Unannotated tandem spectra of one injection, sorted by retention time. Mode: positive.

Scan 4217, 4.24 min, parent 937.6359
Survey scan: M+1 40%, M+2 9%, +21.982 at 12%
m/z 118.0861 1; 235.1656 10; 352.2410 29; 469.3155 100; 470.3237 1; 586.3972 69; 587.4014 3; 703.4696 16; 704.4875 2; 820.5488 4.

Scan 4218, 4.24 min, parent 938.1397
m/z 118.0845 1; 235.1613 25; 236.1644 4; 352.2410 45; 353.2440 13; 469.3215 100; 470.3267 39; 586.3869 65; 587.3980 33; 588.3929 2; 703.4733 18; 704.4726 9; 820.5568 8; 821.5675 5.

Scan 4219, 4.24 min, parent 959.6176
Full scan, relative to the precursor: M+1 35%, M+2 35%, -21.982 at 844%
m/z 235.1613 2; 257.1505 2; 352.2384 6; 353.2492 2; 374.2268 7; 469.3246 11; 470.3206 5; 491.3004 100; 586.3903 5; 587.3912 4; 608.3746 40; 703.4659 4; 704.4949 4; 725.4425 12.

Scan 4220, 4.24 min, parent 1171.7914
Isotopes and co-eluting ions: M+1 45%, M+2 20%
m/z 235.1656 23; 352.2437 41; 469.3215 73; 491.3066 6; 586.3903 72; 587.3980 6; 703.4622 100; 704.4651 11; 820.5528 68; 821.5474 5; 937.6165 29; 1054.6968 25; 1055.7102 9; 1171.7794 23.

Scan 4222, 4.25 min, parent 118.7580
m/z 42.0389 1; 58.0702 59; 59.0736 100; 60.0802 21.

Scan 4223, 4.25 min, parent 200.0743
m/z 54.9906 5; 58.0681 74; 59.0704 83; 60.0780 23; 71.9553 7; 91.0578 5; 98.9763 100; 111.0045 5; 112.0969 5; 118.0676 17; 119.0730 16; 154.0427 26; 156.0901 27; 200.0768 9.

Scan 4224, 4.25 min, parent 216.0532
m/z 54.9885 3; 56.9672 4; 58.0691 9; 72.9613 4; 91.0565 3; 97.9681 3; 98.9777 100; 100.0796 4; 116.9890 3; 128.9869 3; 142.0239 5; 172.0661 13; 173.0019 4; 216.0548 5.

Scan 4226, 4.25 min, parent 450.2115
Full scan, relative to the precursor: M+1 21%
m/z 74.0988 5; 110.0855 3; 123.0870 1; 172.0735 3; 216.0569 14; 240.7930 1; 259.1032 3; 259.2163 1; 265.1894 7; 274.0566 1; 289.1332 3; 291.1103 1; 307.1473 1; 333.1328 100.

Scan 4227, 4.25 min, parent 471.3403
m/z 58.0648 1; 59.0736 1; 118.0890 100; 119.0898 36; 120.0918 21; 132.1017 1; 133.1082 1; 176.0987 1; 235.1654 73; 236.1729 81; 237.1673 92; 333.1226 5.

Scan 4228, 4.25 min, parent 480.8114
m/z 59.0725 2; 118.0875 46; 119.0914 9; 120.0949 3; 130.1017 2; 132.1017 3; 188.1142 20; 191.1096 2; 235.1676 21; 236.1685 13; 237.1760 14; 246.1475 100; 246.8800 3; 247.1539 14.

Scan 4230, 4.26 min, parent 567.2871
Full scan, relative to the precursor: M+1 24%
m/z 156.0427 5; 273.1223 10; 333.1328 100; 450.2126 9.

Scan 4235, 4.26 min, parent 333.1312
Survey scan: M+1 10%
m/z 58.0659 2; 59.0736 1; 74.0964 16; 98.9805 1; 118.0890 3; 144.1030 18; 156.0445 1; 172.0679 7; 174.0423 1; 216.0569 100; 234.0741 2; 259.0941 2; 289.1451 2; 333.1328 9.

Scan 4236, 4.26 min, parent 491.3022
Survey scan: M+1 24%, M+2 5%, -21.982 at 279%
m/z 140.0696 14; 257.1480 100.

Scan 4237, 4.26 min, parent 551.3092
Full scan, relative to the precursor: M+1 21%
m/z 140.0679 10; 257.1480 100; 317.1551 14; 434.2173 3.

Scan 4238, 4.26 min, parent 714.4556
m/z 118.0875 3; 246.1541 3; 257.1458 3; 303.7433 3; 304.6919 17; 305.1999 3; 317.1526 27; 363.2308 100; 363.7264 10; 421.7690 17; 422.2655 7; 434.2290 7; 480.2338 7; 491.2812 3.

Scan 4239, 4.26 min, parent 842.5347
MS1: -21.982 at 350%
m/z 246.1497 3; 257.1503 20; 304.6919 3; 305.1876 2; 352.2407 2; 363.2227 20; 363.7291 2; 374.2238 43; 421.7603 12; 422.2569 3; 432.7398 2; 480.2184 2; 491.2937 100; 608.3706 5.

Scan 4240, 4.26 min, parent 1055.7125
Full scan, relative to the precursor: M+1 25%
m/z 235.1676 33; 352.2460 43; 353.2516 19; 469.3181 100; 470.3141 54; 491.2937 48; 586.3932 92; 587.3975 83; 703.4690 59; 704.4794 79; 820.5480 25; 821.5466 25; 937.6371 19; 938.6056 20.

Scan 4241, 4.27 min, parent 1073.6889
m/z 352.2433 12; 469.3150 12; 546.8244 16; 586.4034 27; 587.3941 16; 605.3623 40; 663.9109 100; 664.4035 31; 703.4578 12; 704.4832 16; 722.4398 59; 722.9422 30; 780.9803 35; 781.4791 12.

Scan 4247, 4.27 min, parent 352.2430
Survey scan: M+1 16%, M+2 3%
m/z 118.0890 100; 235.1654 2.

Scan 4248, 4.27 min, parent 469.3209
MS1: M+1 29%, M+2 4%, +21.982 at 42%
m/z 118.0890 100; 235.1675 89.

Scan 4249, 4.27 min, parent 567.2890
m/z 118.0875 59; 235.1654 100; 333.1353 24; 450.2155 3.

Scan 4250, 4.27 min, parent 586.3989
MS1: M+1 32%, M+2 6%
m/z 118.0875 4; 235.1675 100; 352.2406 4.

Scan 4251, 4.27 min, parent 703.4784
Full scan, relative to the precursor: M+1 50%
m/z 118.0890 5; 235.1654 100; 352.2433 59; 469.3180 7.

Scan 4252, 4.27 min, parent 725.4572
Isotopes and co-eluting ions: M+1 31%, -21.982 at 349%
m/z 118.0859 1; 140.0695 2; 235.1654 47; 257.1479 100; 352.2406 51; 373.7020 1; 374.2237 75; 469.3149 6; 491.1472 1; 491.2998 50; 608.2076 1.

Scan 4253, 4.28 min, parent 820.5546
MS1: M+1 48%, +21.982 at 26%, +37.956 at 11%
m/z 118.0875 2; 235.1675 30; 257.1479 11; 352.2380 85; 374.2264 12; 469.3149 100; 491.3092 7; 586.3965 9.

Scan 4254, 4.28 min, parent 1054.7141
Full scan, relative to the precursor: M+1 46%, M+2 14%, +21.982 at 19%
m/z 235.1632 32; 352.2433 65; 353.2515 3; 468.8736 3; 469.3180 100; 470.3293 3; 584.5502 3; 586.3965 91; 587.4212 3; 703.4651 72; 704.4718 9; 820.5438 18; 821.5464 9; 937.6370 15.

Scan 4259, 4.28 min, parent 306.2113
m/z 60.0573 12; 70.0654 12; 71.0854 2; 74.0976 2; 87.0466 2; 96.9650 2; 112.0537 12; 118.0890 100; 130.0841 21; 133.0596 2; 156.0427 42; 172.1103 12; 188.1335 2; 189.1313 80.

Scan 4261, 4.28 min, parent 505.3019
m/z 118.0890 6; 140.0695 6; 154.0828 6; 200.0728 6; 243.1253 6; 257.1457 12; 258.0998 3; 259.1597 3; 271.1563 12; 317.1500 37; 388.2273 100; 396.1362 6; 445.1134 6; 446.2348 6.

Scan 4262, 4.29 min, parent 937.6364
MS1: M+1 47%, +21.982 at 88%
m/z 235.1632 9; 236.1663 4; 273.1129 2; 352.2406 36; 388.2356 2; 467.8791 4; 469.3180 100; 469.4185 2; 470.3049 4; 474.6729 2; 586.3897 76; 587.4008 4; 703.4875 11; 820.5599 7.

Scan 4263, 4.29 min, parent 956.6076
m/z 235.1718 4; 352.2327 8; 429.7572 8; 469.3180 11; 488.2956 15; 488.7863 8; 546.8276 58; 547.3469 11; 586.4135 11; 603.4931 8; 605.3726 100; 605.8809 11; 663.9000 25; 722.4585 11.

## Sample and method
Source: Haliotis discus hannai
Mass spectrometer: ABI Sciex 5600 TripleTOF
This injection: method: positive ion mode, HILIC; acclimation: 30 °C for 62 days; treatment: 31 °C acute heat for 3 hours; material: hepatopancreas; heat exposure: group H exposure to 31°C for 3hours; chromatography: HILIC; Acquity UPLC BEH Amide (100 x 2.1mm, 1.7µm)
Project: Metabolomics Adaptation of Juvenile Pacific Abalone Haliotis discus hannai to Heat Stress
Accession: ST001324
